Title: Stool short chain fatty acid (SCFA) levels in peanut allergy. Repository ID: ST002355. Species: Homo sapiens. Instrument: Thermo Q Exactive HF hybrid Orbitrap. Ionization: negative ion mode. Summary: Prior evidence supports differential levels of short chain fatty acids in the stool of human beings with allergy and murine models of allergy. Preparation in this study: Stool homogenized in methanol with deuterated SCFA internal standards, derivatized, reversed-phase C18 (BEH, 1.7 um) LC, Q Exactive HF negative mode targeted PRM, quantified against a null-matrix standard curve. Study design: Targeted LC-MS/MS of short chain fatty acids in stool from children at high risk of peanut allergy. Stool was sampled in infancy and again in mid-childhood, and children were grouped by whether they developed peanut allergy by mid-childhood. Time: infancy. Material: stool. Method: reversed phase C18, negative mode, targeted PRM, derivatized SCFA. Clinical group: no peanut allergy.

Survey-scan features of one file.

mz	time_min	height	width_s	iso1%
308.136	5.15	1.6e4	3	-
288.953	5.15	3.9e3	4	-
280.919	5.15	5.5e3	6	-
180.812	5.15	4.3e3	1	-
154.014	5.15	4.3e3	3	-
323.100	5.15	4.1e3	3	-
314.874	5.15	3.8e3	1	-
402.899	5.16	5.3e3	11	-
175.116	5.16	4.1e3	2	-
289.885	5.16	4.0e3	1	-
327.859	5.16	4.3e3	3	-
180.812	5.16	4.0e3	8	-
173.117	5.16	3.9e3	4	-
249.918	5.16	3.7e3	8	-
195.060	5.16	3.7e3	8	-
275.994	5.17	5.0e3	8	-
234.052	5.17	4.0e3	4	-
311.852	5.17	4.3e3	3	-
210.949	5.18	4.5e3	3	-
363.965	5.18	7.1e3	5	-
390.874	5.18	4.5e3	11	-
295.204	5.18	4.0e3	3	-
201.076	5.18	3.9e3	2	-
348.056	5.19	1.8e4	3	-
323.034	5.19	1.5e4	3	-
396.954	5.19	1.2e4	3	-
164.929	5.19	8.5e3	1	-
383.037	5.19	8.1e3	4	-
457.012	5.19	6.0e3	3	-
224.913	5.19	5.6e3	64	-
394.040	5.19	4.7e3	3	-
467.041	5.19	2.2e4	4	-
389.025	5.19	2.0e4	3	-
461.024	5.19	1.5e4	4	-
383.028	5.19	1.1e4	4	-
397.972	5.19	1.1e4	4	-
367.043	5.19	8.9e3	3	-
457.984	5.19	7.0e3	3	-
180.923	5.19	6.8e3	2	-
373.004	5.19	6.0e3	3	-
358.820	5.19	4.4e3	12	-
184.895	5.19	4.4e3	6	-
347.040	5.19	4.3e3	2	-
381.014	5.20	2.0e4	3	-
400.949	5.20	6.5e3	3	-
416.044	5.20	6.1e3	3	-
406.006	5.20	6.0e3	2	-
307.875	5.20	4.1e3	4	-
371.996	5.20	3.8e3	2	-
398.951	5.20	1.4e4	3	-
365.003	5.20	1.1e4	4	-
371.006	5.20	9.8e3	4	-
369.998	5.20	9.2e3	4	-
176.922	5.20	6.8e3	63	-
391.022	5.20	6.5e3	3	-
332.063	5.20	5.9e3	3	-
378.068	5.20	5.8e3	3	-
366.999	5.20	5.4e3	3	-
430.991	5.20	5.1e3	2	-
240.903	5.20	4.5e3	1	-
268.907	5.20	4.3e3	6	-
451.016	5.20	4.0e3	3	-
361.980	5.21	7.2e3	3	-
303.932	5.21	5.8e3	37	-
432.991	5.21	4.7e3	3	-
172.982	5.21	3.7e3	4	-
182.921	5.21	6.7e3	3	-
286.970	5.21	5.1e3	4	-
204.966	5.21	3.8e3	3	-
333.839	5.22	4.0e3	5	-
420.273	5.22	1.5e4	2	-
319.888	5.22	4.8e3	28	-
272.921	5.22	3.9e3	2	-
172.936	5.23	6.2e3	23	-
268.113	5.23	5.1e3	2	-
287.913	5.23	5.0e3	36	-
489.871	5.23	4.3e3	14	-
255.882	5.23	4.2e3	7	-
368.889	5.23	1.1e4	30	-
180.923	5.23	6.5e3	4	-
231.871	5.23	5.2e3	9	-
226.900	5.23	4.8e3	3	-
436.877	5.23	4.7e3	5	-
283.954	5.23	4.7e3	9	-
290.898	5.23	4.7e3	14	-
355.862	5.23	4.5e3	13	-
283.856	5.23	4.4e3	3	-
216.909	5.23	4.2e3	3	-
348.859	5.23	5.1e3	2	-
267.046	5.23	4.6e3	3	-
194.988	5.23	4.5e3	3	-
353.857	5.23	4.3e3	5	-
211.908	5.23	4.1e3	4	-
379.087	5.23	4.0e3	2	-
309.120	5.24	1.0e4	3	-
272.035	5.24	7.0e3	3	-
216.013	5.24	6.1e3	6	-
327.859	5.24	4.5e3	5	-
265.094	5.24	9.3e3	3	-
168.923	5.24	4.2e3	9	-
264.909	5.24	4.1e3	1	-
255.951	5.24	3.9e3	3	-
204.892	5.24	3.7e3	2	-
181.917	5.25	4.5e3	10	-
414.007	5.25	6.6e3	3	-
411.992	5.25	4.8e3	2	-
226.900	5.25	4.7e3	7	-
410.812	5.25	4.6e3	7	-
298.941	5.25	4.3e3	6	-
204.966	5.25	3.7e3	2	-
164.046	5.26	5.1e3	13	-
464.878	5.26	4.2e3	15	-
261.892	5.26	5.2e3	22	-
204.936	5.26	3.8e3	2	-
174.001	5.27	4.9e3	29	-
180.813	5.27	4.6e3	3	-
196.943	5.27	3.7e3	3	-
187.873	5.27	5.4e3	21	-
311.852	5.27	4.5e3	6	-
186.001	5.27	4.2e3	3	-
390.901	5.27	3.7e3	2	-
360.105	5.28	1.8e4	5	-
187.934	5.28	5.2e3	8	-
154.932	5.28	4.9e3	18	-
198.885	5.28	4.9e3	2	-
376.903	5.28	4.3e3	9	-
199.097	5.28	3.9e3	11	-
428.092	5.28	4.3e3	4	-
231.863	5.28	3.9e3	2	-
354.895	5.29	4.7e3	7	-
303.167	5.29	4.5e3	2	-
157.871	5.29	7.7e3	3	-
191.931	5.29	6.1e3	33	-
213.982	5.29	4.3e3	2	-
235.962	5.29	4.1e3	6	-
217.108	5.29	3.8e3	3	-
336.891	5.30	5.3e3	15	-
196.946	5.30	1.5e4	16	-
330.086	5.30	7.3e3	3	-
206.057	5.30	4.5e3	6	-
418.846	5.30	4.0e3	6	-
340.115	5.30	1.5e4	3	-
282.073	5.30	1.3e4	3	-
276.922	5.30	6.4e3	17	-
217.053	5.30	6.3e3	2	-
324.882	5.30	6.0e3	29	-
179.034	5.30	4.6e3	12	-
438.874	5.30	4.2e3	7	-
208.973	5.30	3.8e3	6	-
408.102	5.31	2.1e4	3	-
171.831	5.31	4.4e3	1	-
324.942	5.31	4.3e3	17	-
194.988	5.31	4.1e3	5	-
362.097	5.31	9.9e3	3	-
157.871	5.31	9.5e3	4	-
357.105	5.31	8.0e3	2	-
303.937	5.31	4.2e3	3	-
327.859	5.32	3.9e3	2	-
204.892	5.32	3.7e3	2	-
235.990	5.32	1.3e4	4	-
174.996	5.32	7.8e3	4	-
218.970	5.32	5.4e3	15	-
254.905	5.32	4.8e3	16	-
393.849	5.33	5.2e3	13	-
456.250	5.33	4.8e3	3	-
180.812	5.33	4.6e3	11	-
198.885	5.33	4.2e3	3	-
488.260	5.33	4.2e3	1	-
219.923	5.33	7.3e3	3	-
280.919	5.34	4.7e3	19	-
453.855	5.34	4.3e3	3	-
462.879	5.34	4.2e3	7	-
347.942	5.34	4.0e3	4	-
221.920	5.34	3.9e3	2	-
161.045	5.34	3.8e3	2	-
365.849	5.34	4.0e3	2	-
389.891	5.35	4.9e3	28	-
196.894	5.35	4.6e3	20	-
159.886	5.35	4.2e3	16	-
166.907	5.35	4.2e3	6	-
373.905	5.35	4.2e3	15	-
268.094	5.36	1.0e4	4	-
348.167	5.36	6.5e3	3	-
353.202	5.36	4.5e3	2	-
316.875	5.36	4.4e3	6	-
235.861	5.36	1.2e4	12	-
320.886	5.36	6.0e3	60	-
244.888	5.36	5.6e3	16	-
340.886	5.36	4.6e3	10	-
163.039	5.36	4.5e3	11	-
218.963	5.37	4.5e3	10	-
226.900	5.37	4.4e3	3	-
385.868	5.37	3.8e3	8	-
180.923	5.37	6.5e3	7	-
240.870	5.37	5.6e3	14	-
216.013	5.37	5.0e3	10	-
410.812	5.37	4.8e3	2	-
213.982	5.37	4.3e3	3	-
184.895	5.37	4.1e3	5	-
303.937	5.37	4.1e3	5	-
